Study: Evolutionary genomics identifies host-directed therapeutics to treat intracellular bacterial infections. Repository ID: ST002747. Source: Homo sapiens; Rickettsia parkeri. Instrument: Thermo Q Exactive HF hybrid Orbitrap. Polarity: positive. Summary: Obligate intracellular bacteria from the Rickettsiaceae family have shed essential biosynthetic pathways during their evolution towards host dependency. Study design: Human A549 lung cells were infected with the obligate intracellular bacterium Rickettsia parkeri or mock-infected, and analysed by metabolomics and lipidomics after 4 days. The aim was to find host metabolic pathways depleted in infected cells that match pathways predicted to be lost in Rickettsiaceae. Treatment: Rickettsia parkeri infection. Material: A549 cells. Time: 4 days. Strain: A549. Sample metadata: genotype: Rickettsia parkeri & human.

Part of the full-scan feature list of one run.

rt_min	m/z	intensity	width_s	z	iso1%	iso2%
1.01	103.9555	2.4e6	2	-	-	-
1.01	212.0740	2.1e6	1	-	-	-
1.01	193.9299	1.6e6	1	-	-	-
1.01	259.8939	1.5e6	1	-	-	-
1.01	105.9538	1.3e6	1	-	-	-
1.01	123.9643	1.3e6	2	-	-	-
1.01	100.9321	1.2e6	2	-	-	-
1.01	210.0584	9.9e5	1	-	-	-
1.01	286.8547	9.4e5	2	-	-	-
1.01	114.9642	7.8e5	5	-	-	-
1.01	155.9742	7.0e5	1	-	-	-
1.01	91.0542	3.3e5	2	-	-	-
1.02	286.8915	2.6e6	1	-	-	-
1.02	98.0136	2.5e6	6	-	-	-
1.02	118.1226	1.5e6	2	-	-	-
1.02	96.0808	1.4e6	2	-	-	-
1.02	157.1335	1.4e6	2	-	-	-
1.02	112.0950	1.0e6	2	-	-	-
1.02	96.9719	9.8e5	2	-	-	-
1.02	304.9022	6.2e5	3	-	-	-
1.02	168.9195	6.0e5	2	-	-	-
1.02	70.0652	4.9e5	7	-	-	-
1.02	108.5175	1.6e6	4	-	-	-
1.02	87.0917	1.4e6	2	-	-	-
1.02	131.9297	1.0e6	2	-	-	-
1.04	110.5216	2.6e6	3	-	-	-
1.04	244.8670	2.4e6	2	-	-	-
1.04	89.0084	2.2e6	3	-	-	-
1.04	182.9619	1.6e6	2	-	-	-
1.04	316.7970	7.3e5	4	-	-	-
1.04	120.1019	1.7e6	2	-	-	-
1.04	98.9613	1.6e6	4	-	-	-
1.04	277.8600	1.5e6	4	-	-	-
1.04	133.9269	1.3e6	2	-	-	-
1.04	95.9734	1.2e6	6	-	-	-
1.04	118.9674	1.2e6	3	-	-	-
1.04	236.0715	9.9e5	3	-	-	-
1.04	170.9609	9.1e5	5	-	-	-
1.04	117.9595	8.4e5	4	-	-	-
1.04	117.9798	7.5e5	3	-	-	-
1.04	279.8576	5.8e5	2	-	-	-
1.04	96.9612	5.8e5	7	-	-	-
1.04	100.9569	5.8e5	3	-	-	-
1.04	356.7668	5.2e5	4	-	-	-
1.04	300.8971	5.1e5	6	-	-	-
1.04	176.9525	5.0e5	5	-	-	-
1.04	60.0558	4.0e5	3	-	-	-
1.04	197.0480	3.1e5	6	-	-	-
1.05	336.8025	2.9e6	5	-	-	-
1.05	116.9719	2.6e6	2	-	-	-
1.05	196.0479	2.5e6	7	2	23	-
1.05	111.9683	2.4e6	5	-	-	-
1.05	145.9791	2.1e6	2	-	-	-
1.05	72.9371	2.1e6	6	-	-	-
1.05	77.9988	2.1e6	3	-	-	-
1.05	184.5398	2.0e6	3	2	23	-
1.05	161.9695	2.0e6	5	-	-	-
1.05	149.0597	1.9e6	2	-	-	-
1.05	131.9742	1.9e6	4	-	-	-
1.05	303.9040	1.6e6	7	-	-	-
1.05	64.0159	1.6e6	2	-	-	-
1.05	291.8840	1.5e6	7	-	-	-
1.05	125.9722	1.5e6	7	-	-	-
1.05	157.9738	1.4e6	3	-	-	-
1.05	184.1695	1.4e6	2	-	-	-
1.05	354.7686	1.3e6	2	-	-	-
1.05	116.0818	1.2e6	6	-	-	-
1.05	146.9734	1.2e6	2	-	-	-
1.05	163.9906	1.1e6	4	-	-	-
1.05	204.1019	1.1e6	1	-	-	-
1.05	147.9773	1.0e6	2	-	-	-
1.05	233.0785	1.0e6	2	-	-	-
1.05	163.9648	9.9e5	3	-	-	-
1.05	114.9563	9.9e5	2	-	-	-
1.05	314.8495	8.8e5	5	-	-	-
1.05	222.0118	8.7e5	2	-	-	-
1.05	322.8830	8.2e5	6	-	-	-
1.05	324.2380	8.2e5	2	-	-	-
1.05	295.8705	8.1e5	4	-	-	-
1.05	397.7942	8.0e5	4	-	-	-
1.05	316.8910	7.1e5	5	-	-	-
1.05	60.0445	6.7e5	2	-	-	-
1.05	165.1023	6.6e5	2	-	-	-
1.05	233.9147	6.4e5	2	-	-	-
1.05	174.9569	6.4e5	10	-	-	-
1.05	240.1805	6.3e5	2	-	-	-
1.05	235.9129	6.2e5	2	-	-	-
1.05	88.9320	5.8e5	2	-	-	-
1.05	127.9676	5.7e5	5	-	-	-
1.05	462.7269	5.4e5	3	-	-	-
1.05	261.8944	5.4e5	3	-	-	-
1.05	147.9519	5.0e5	5	-	-	-
1.05	100.0139	4.9e5	3	-	-	-
1.05	101.5088	4.4e5	4	-	-	-
1.05	304.9161	4.2e5	5	-	-	-
1.05	116.9518	4.2e5	2	-	-	-
1.05	112.5190	4.1e5	3	-	-	-
1.05	100.0111	4.0e5	4	-	-	-
1.05	714.5715	3.9e5	2	-	-	-
1.05	302.1961	3.9e5	2	-	-	-
1.05	160.9693	3.8e5	4	-	-	-
1.05	146.9473	3.5e5	2	-	-	-
1.05	345.8475	3.2e5	4	-	-	-
1.05	465.7242	3.0e5	2	-	-	-
1.06	161.0742	2.6e6	2	-	-	-
1.06	128.9507	2.0e6	7	-	-	-
1.06	180.1594	1.2e6	3	-	-	-
1.06	107.5173	1.1e6	3	-	-	-
1.06	205.0170	9.9e5	11	-	-	-
1.06	264.0226	9.1e5	2	-	-	-
1.06	190.9782	8.3e5	10	-	-	-
1.06	309.8949	8.3e5	8	-	-	-
1.06	202.9961	7.8e5	7	-	-	-
1.06	271.1514	7.7e5	2	-	-	-
1.06	368.7934	7.4e5	3	-	-	-
1.06	466.7228	6.0e5	3	-	-	-
1.06	234.1335	5.4e5	2	-	-	-
1.06	111.5190	5.1e5	9	-	-	-
1.06	158.9859	4.5e5	6	-	-	-
1.06	71.9710	3.7e5	6	-	-	-
1.06	392.7923	3.7e5	7	-	-	-
1.06	171.9593	3.6e5	11	-	-	-
1.06	509.7449	3.6e5	5	-	-	-
1.06	71.9720	3.4e5	6	-	-	-
1.06	198.1767	3.0e5	10	-	-	-
1.06	232.1542	2.4e5	9	-	-	-
1.06	395.7952	1.1e6	6	-	-	-
1.06	152.9949	1.0e6	6	-	-	-
1.06	107.0703	6.5e5	3	-	-	-
1.06	99.0106	6.0e5	3	-	-	-
1.06	109.5153	5.8e5	4	-	-	-
1.06	88.0216	5.0e5	2	-	-	-
1.06	623.6841	4.8e5	6	-	-	-
1.06	82.2274	4.7e5	5	-	-	-
1.06	288.1804	4.7e5	2	-	-	-
1.06	432.2377	4.6e5	2	-	-	-
1.06	334.8070	4.4e5	5	-	-	-
1.06	432.8214	4.0e5	6	-	-	-
1.06	109.5239	3.8e5	11	-	-	-
1.06	512.7277	3.7e5	6	-	-	-
1.06	78.9990	2.6e5	4	-	-	-
1.07	177.0691	2.3e6	2	-	-	-
1.07	464.7224	2.2e6	4	-	-	-
1.07	279.0931	1.6e6	2	1	19	-
1.07	109.5216	1.6e6	11	-	-	-
1.07	409.8196	1.5e6	5	1	17	25
1.07	264.1805	1.5e6	2	-	-	-
1.07	111.5219	1.5e6	7	-	-	-
1.07	357.8232	1.4e6	5	-	-	-
1.07	231.1589	1.3e6	2	-	-	-
1.07	400.8450	1.3e6	6	-	-	-
1.07	187.9847	1.1e6	11	-	-	-
1.07	313.1432	9.3e5	12	-	-	-
1.07	272.1853	9.2e5	2	-	-	-
1.07	130.9664	9.1e5	6	-	-	-
1.07	582.6577	7.3e5	3	-	-	-
1.07	197.0008	6.4e5	6	-	-	-
1.07	255.1588	6.3e5	2	-	-	-
1.07	449.8142	6.2e5	2	-	-	-
1.07	204.1132	5.7e5	2	-	-	-
1.07	403.8286	5.6e5	6	-	-	-
1.07	196.0168	5.6e5	4	-	-	-
1.07	435.8191	5.4e5	10	-	-	-
1.07	553.7546	5.1e5	3	-	-	-
1.07	189.0481	4.9e5	2	-	-	-
1.07	192.1381	4.9e5	6	-	-	-
1.07	393.7996	4.7e5	2	-	-	-
1.07	215.9798	4.7e5	6	-	-	-
1.07	399.7922	4.0e5	4	-	-	-
1.07	211.1692	3.9e5	2	-	-	-
1.07	169.1223	3.6e5	6	-	-	-
1.07	248.1493	3.6e5	3	-	-	-
1.07	225.1483	3.5e5	5	-	-	-
1.07	653.6798	3.4e5	4	-	-	-
1.07	130.5333	3.4e5	6	-	-	-
1.07	230.0845	3.1e5	11	-	-	-
1.07	379.8297	3.0e5	2	-	-	-
1.07	327.9179	2.0e6	6	-	-	-
1.07	320.8844	2.0e6	6	-	-	-
1.07	181.0144	1.9e6	6	-	-	-
1.07	307.8995	1.9e6	8	-	-	-
1.07	433.8189	1.7e6	9	-	-	-
1.07	364.7974	1.7e6	5	-	-	-
1.07	366.7979	1.7e6	5	-	-	-
1.07	213.9827	1.4e6	18	-	-	-
1.07	209.9459	1.1e6	7	-	-	-
1.07	377.8291	9.7e5	3	-	-	-
1.07	115.0754	9.3e5	4	-	-	-
1.07	187.9807	9.1e5	5	-	-	-
1.07	244.2271	8.8e5	2	-	-	-
1.07	302.9209	8.4e5	5	-	-	-
1.07	503.7535	8.3e5	4	1	54	-
1.07	120.0255	8.1e5	8	-	-	-
1.07	122.0600	7.8e5	2	-	-	-
1.07	360.8201	7.7e5	5	-	-	-
1.07	137.9876	6.1e5	15	-	-	-
1.07	184.0177	5.8e5	6	-	-	-
1.07	171.9929	5.6e5	5	-	-	-
1.07	97.0648	5.4e5	7	-	-	-
1.07	538.7225	5.0e5	5	-	-	-
